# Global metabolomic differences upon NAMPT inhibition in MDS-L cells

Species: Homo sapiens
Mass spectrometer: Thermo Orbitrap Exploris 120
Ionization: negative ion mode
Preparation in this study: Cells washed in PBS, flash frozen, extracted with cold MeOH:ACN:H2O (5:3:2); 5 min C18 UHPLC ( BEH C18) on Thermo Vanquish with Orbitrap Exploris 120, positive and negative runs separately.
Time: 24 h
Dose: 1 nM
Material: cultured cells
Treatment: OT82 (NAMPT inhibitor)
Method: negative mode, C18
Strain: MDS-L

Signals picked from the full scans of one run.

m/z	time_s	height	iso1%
169.834	217	1.0e5	-
215.859	217	7.0e4	-
243.124	217	5.2e4	-
258.845	217	4.6e4	-
269.103	217	3.3e4	-
679.547	217	3.1e4	-
138.890	217	6.5e4	-
597.368	217	4.1e4	-
227.129	217	3.8e4	-
299.044	217	3.3e4	-
213.113	217	3.2e4	-
277.051	218	2.0e5	-
419.151	218	1.6e5	-
670.300	218	9.6e4	38
865.572	218	5.6e4	-
343.220	218	4.8e4	-
678.553	218	4.5e4	-
80.975	218	3.9e4	-
137.892	218	1.8e5	-
234.820	218	1.3e5	-
119.933	218	1.3e5	-
338.761	218	1.1e5	-
199.851	218	5.7e4	-
171.832	218	5.7e4	-
116.905	218	5.6e4	-
344.886	218	5.5e4	-
424.185	218	5.4e4	-
116.905	218	5.3e4	-
884.537	218	4.9e4	-
146.962	218	4.5e4	-
383.189	218	4.3e4	-
447.270	218	3.8e4	-
307.096	218	3.2e4	-
222.121	218	3.2e4	-
218.852	218	2.4e5	-
132.900	218	2.4e5	-
523.349	218	1.2e5	-
758.659	218	1.0e5	-
236.817	218	5.9e4	-
115.950	218	5.3e4	-
152.002	218	3.6e4	-
340.000	218	3.3e4	-
589.518	218	1.3e5	45
589.469	218	9.0e4	60
147.019	218	5.2e4	-
116.904	218	4.3e4	-
166.023	218	3.5e4	-
289.093	218	3.5e4	-
368.242	218	3.4e4	-
316.779	219	2.2e5	32
423.182	219	2.0e5	-
445.372	219	1.9e5	36
341.223	219	1.6e5	-
567.536	219	1.6e5	42
319.241	219	1.2e5	-
421.148	219	9.1e4	-
116.896	219	5.1e4	-
571.325	219	5.1e4	-
339.761	219	4.3e4	-
122.976	219	3.7e4	-
323.090	219	3.7e4	-
299.114	219	3.4e4	-
212.999	219	3.2e4	-
566.188	219	3.1e4	-
343.886	219	2.1e5	-
757.656	219	1.5e5	-
351.252	219	1.2e5	-
888.569	219	8.7e4	-
270.797	219	6.7e4	-
116.944	219	6.3e4	-
117.020	219	4.3e4	-
116.893	219	4.2e4	-
748.528	219	3.1e4	-
759.509	219	2.9e4	-
159.942	219	2.6e5	-
329.270	219	1.3e5	-
116.964	219	6.9e4	-
116.950	219	4.4e4	-
227.074	219	4.2e4	-
163.912	219	3.8e4	-
97.931	219	3.2e4	-
83.025	219	1.7e5	-
157.051	220	1.1e5	-
116.907	220	5.8e4	-
740.523	220	3.6e4	-
160.938	220	3.4e5	-
114.949	220	3.3e5	-
136.863	220	1.8e5	-
176.884	220	1.0e5	-
136.893	220	9.7e4	-
155.874	220	4.6e4	-
104.954	220	3.1e4	-
259.865	220	5.7e4	-
347.094	220	5.0e4	-
243.160	220	4.7e4	-
297.244	220	4.4e4	-
276.058	220	4.0e4	-
309.280	221	8.9e4	-
182.989	221	4.5e4	-
68.002	221	4.3e4	-
218.858	221	7.7e4	-
235.820	221	5.1e4	-
416.704	221	4.7e4	-
401.141	221	4.2e4	-
197.022	221	3.2e4	-
257.846	221	1.5e5	-
399.975	221	5.9e4	-
258.864	221	1.1e5	-
342.173	221	4.7e4	-
171.832	221	4.4e4	-
302.981	221	4.3e4	-
187.025	221	4.0e4	-
116.962	221	3.2e4	-
116.909	222	4.7e4	-
122.024	222	3.2e4	-
343.171	222	2.2e5	-
96.020	222	3.2e4	-
288.073	222	3.0e4	-
446.171	222	3.0e4	-
535.413	222	7.7e4	-
211.988	222	3.4e4	-
258.991	223	4.8e4	-
137.987	223	4.1e4	-
347.094	223	3.0e4	-
551.362	223	3.4e4	-
69.009	223	3.3e4	-
273.075	223	4.5e4	-
397.254	223	4.0e4	-
300.103	223	3.8e4	-
513.355	223	3.7e4	-
387.039	223	3.4e4	-
198.932	224	1.3e5	-
418.344	224	6.8e4	-
214.827	224	5.4e4	-
97.931	224	4.8e4	-
135.945	224	4.1e4	-
171.832	224	4.0e4	-
149.945	224	3.6e4	-
82.954	224	2.9e5	-
160.943	224	1.3e5	-
342.177	224	9.7e4	-
94.925	224	8.6e4	-
227.129	224	6.8e4	-
286.987	224	6.3e4	-
85.004	224	6.2e4	-
164.035	224	5.6e4	-
311.981	224	5.3e4	-
227.074	224	4.6e4	-
222.121	224	4.1e4	-
165.019	224	3.9e5	-
174.887	224	2.3e5	-
217.072	224	2.3e5	-
201.957	224	2.2e5	-
425.185	224	1.4e5	-
254.852	224	7.5e4	-
329.161	224	7.4e4	-
183.066	224	6.6e4	-
200.986	224	6.5e4	-
114.020	224	6.1e4	-
317.088	224	5.9e4	-
306.196	224	5.2e4	-
248.080	224	3.6e5	-
97.066	224	2.1e5	-
533.352	224	1.7e5	37
189.077	224	1.3e5	-
163.040	224	1.2e5	-
143.035	224	9.8e4	-
159.030	224	9.6e4	-
157.886	224	9.4e4	-
171.048	224	9.2e4	-
281.249	224	8.4e4	-
113.061	224	7.3e4	-
237.098	224	6.4e4	-
212.999	224	6.4e4	-
611.383	224	6.1e4	-
699.497	224	5.4e4	-
129.056	225	3.6e5	-
473.385	225	3.4e5	28
175.061	225	2.6e5	-
144.923	225	2.2e5	-
593.373	225	2.0e5	-
453.271	225	1.8e5	-
579.358	225	1.7e5	-
259.082	225	1.7e5	-
152.986	225	1.5e5	-
467.287	225	1.5e5	-
157.051	225	1.5e5	-
365.164	225	1.5e5	-
367.358	225	1.4e5	-
184.916	225	1.4e5	-
449.294	225	1.2e5	-
411.169	225	1.2e5	-
301.129	225	1.1e5	-
303.109	225	1.0e5	-
199.061	225	1.0e5	-
315.145	225	9.9e4	-
346.993	225	9.8e4	-
285.134	225	9.1e4	-
711.479	225	9.1e4	-
261.098	225	8.9e4	-
83.025	225	8.3e4	-
312.172	225	8.2e4	-
340.000	225	8.1e4	-
383.317	225	7.5e4	-
807.502	225	7.4e4	-
181.014	225	7.4e4	-
101.934	225	7.1e4	-
687.578	225	6.9e4	-
299.114	225	6.9e4	-
597.368	225	6.8e4	-
153.032	225	6.7e4	-
132.030	225	6.4e4	-
701.594	225	6.4e4	-
535.402	225	6.3e4	-
233.067	225	6.3e4	-
315.109	225	6.3e4	-
137.024	225	6.0e4	-
233.103	225	5.8e4	-
331.176	225	5.8e4	-
169.087	225	5.5e4	-
313.129	225	5.4e4	-
91.004	225	5.4e4	-
277.129	225	5.4e4	-
125.061	225	5.3e4	-
361.150	225	5.3e4	-
269.249	225	5.2e4	-
289.166	225	5.2e4	-
301.093	225	5.1e4	-
345.119	225	5.0e4	-
333.119	225	4.9e4	-
139.038	225	4.8e4	-
286.083	225	4.7e4	-
126.905	225	4.5e4	-
253.217	225	4.3e4	-
243.051	225	4.1e4	-
125.024	225	4.0e4	-
135.044	225	3.9e4	-
205.072	225	3.8e4	-
94.981	225	4.1e5	-
887.566	225	3.5e5	64
245.103	225	3.2e5	18
259.119	225	2.9e5	-
140.986	225	2.8e5	-
273.098	225	2.5e5	-
203.056	225	2.4e5	-
187.061	225	2.3e5	-
257.103	225	2.2e5	-
883.534	225	2.2e5	59
227.093	225	2.2e5	-
213.077	225	2.1e5	-
168.034	225	2.0e5	-
179.035	225	2.0e5	-
861.550	225	1.9e5	55
229.108	225	1.8e5	-
143.071	225	1.8e5	-
243.087	225	1.7e5	-
231.124	225	1.7e5	-
403.325	225	1.7e5	-
171.066	225	1.6e5	-
215.056	225	1.6e5	-
211.001	225	1.5e5	-
516.391	225	1.5e5	43
255.088	225	1.4e5	-
271.119	225	1.4e5	-
289.129	225	1.3e5	-
79.030	225	1.3e5	-
287.114	225	1.3e5	-
289.093	225	1.3e5	-
317.124	225	1.2e5	-
201.040	225	1.2e5	-
808.513	225	1.1e5	-
245.067	225	1.1e5	-
272.971	225	1.1e5	-
146.046	225	1.1e5	-
271.082	225	9.3e4	-
285.098	225	9.2e4	-
133.051	225	9.2e4	-
127.077	225	8.9e4	-
245.139	225	8.9e4	-
302.981	225	8.9e4	-
373.023	225	8.8e4	-
247.119	225	7.7e4	-
303.145	225	7.5e4	-
331.140	225	7.5e4	-
433.335	225	7.2e4	-
169.051	225	7.1e4	-
745.502	225	7.0e4	-
287.150	225	6.6e4	-
299.150	225	6.6e4	-
345.155	225	6.5e4	-
257.067	225	6.4e4	-
874.491	225	6.4e4	-
315.018	225	6.4e4	-
255.124	225	6.3e4	-
285.126	225	6.0e4	-
269.103	225	6.0e4	-
357.156	225	5.9e4	-
146.962	225	5.6e4	-
131.071	225	5.5e4	-
333.156	225	5.4e4	-
910.454	225	5.4e4	-
213.113	225	5.3e4	-
857.516	225	5.2e4	-
104.954	225	4.9e4	-
617.482	225	4.8e4	-
275.077	225	4.7e4	-
202.929	225	4.7e4	-
111.009	225	4.6e4	-
225.113	225	4.4e4	-
98.939	225	4.3e4	-
387.166	225	4.1e4	-
302.073	225	3.7e4	-
357.192	225	3.6e4	-
131.035	225	3.1e5	-
103.004	225	3.0e5	-
227.961	225	2.7e5	-
138.971	225	2.5e5	-
137.036	225	1.8e5	-
121.030	225	1.7e5	-
229.072	225	1.7e5	-
833.518	225	1.6e5	-
185.082	225	1.6e5	-
273.134	225	1.6e5	-
72.993	225	1.6e5	-
885.550	225	1.5e5	51
217.108	225	1.4e5	-
189.040	225	1.3e5	-
73.030	225	1.3e5	-
241.108	225	1.3e5	-
116.035	225	1.2e5	-
207.106	225	1.2e5	-
387.114	225	1.2e5	-
459.045	225	1.1e5	-
247.082	225	1.1e5	-
243.124	225	1.1e5	-
127.040	225	1.1e5	-
185.043	225	1.1e5	-
331.013	225	1.0e5	-
170.046	225	9.9e4	-
723.517	225	9.4e4	-
275.114	225	9.2e4	-
145.087	225	9.2e4	-
345.028	225	9.0e4	-
199.098	225	8.9e4	-
219.087	225	8.4e4	-
179.056	225	8.1e4	-
158.082	225	8.0e4	-
347.135	225	7.9e4	-
221.082	225	7.8e4	-
154.966	225	7.5e4	-
102.020	225	7.4e4	-
784.513	225	7.1e4	54
393.374	225	6.6e4	-
157.872	225	6.5e4	-
789.526	225	6.4e4	-
763.512	225	6.1e4	-
378.294	225	6.0e4	-
142.925	225	5.9e4	-
359.171	225	5.8e4	-
261.134	225	5.8e4	-
144.067	225	5.4e4	-
175.933	225	5.3e4	-
407.266	225	5.0e4	-
283.119	225	4.8e4	-
314.805	225	3.9e4	-
201.077	225	2.8e5	-
161.936	225	1.5e5	-
341.109	225	1.3e5	-
377.085	225	9.4e4	-
741.527	225	8.9e4	72
749.532	225	7.8e4	-
343.140	225	6.9e4	-
136.893	225	6.8e4	-
403.288	225	6.0e4	-
401.130	225	5.6e4	-
301.166	225	5.6e4	-
328.997	225	5.5e4	-
734.498	225	4.8e4	-
275.150	225	4.7e4	-
167.837	226	1.9e5	-
238.913	226	1.6e5	-
500.278	226	1.4e5	-
153.869	226	1.3e5	-
134.047	226	9.0e4	-
171.832	226	8.3e4	-
155.866	226	8.0e4	-
260.971	226	8.0e4	-
99.045	226	7.1e4	-
422.328	226	6.0e4	-
259.155	226	5.0e4	-
197.082	226	4.0e4	-
738.508	226	3.6e4	-
714.508	226	2.2e5	43
169.834	226	1.6e5	-
826.561	226	1.3e5	43
762.508	226	1.1e5	-
317.161	226	6.3e4	-
173.082	226	3.6e5	-
187.098	226	3.4e5	12
722.513	226	2.2e5	-
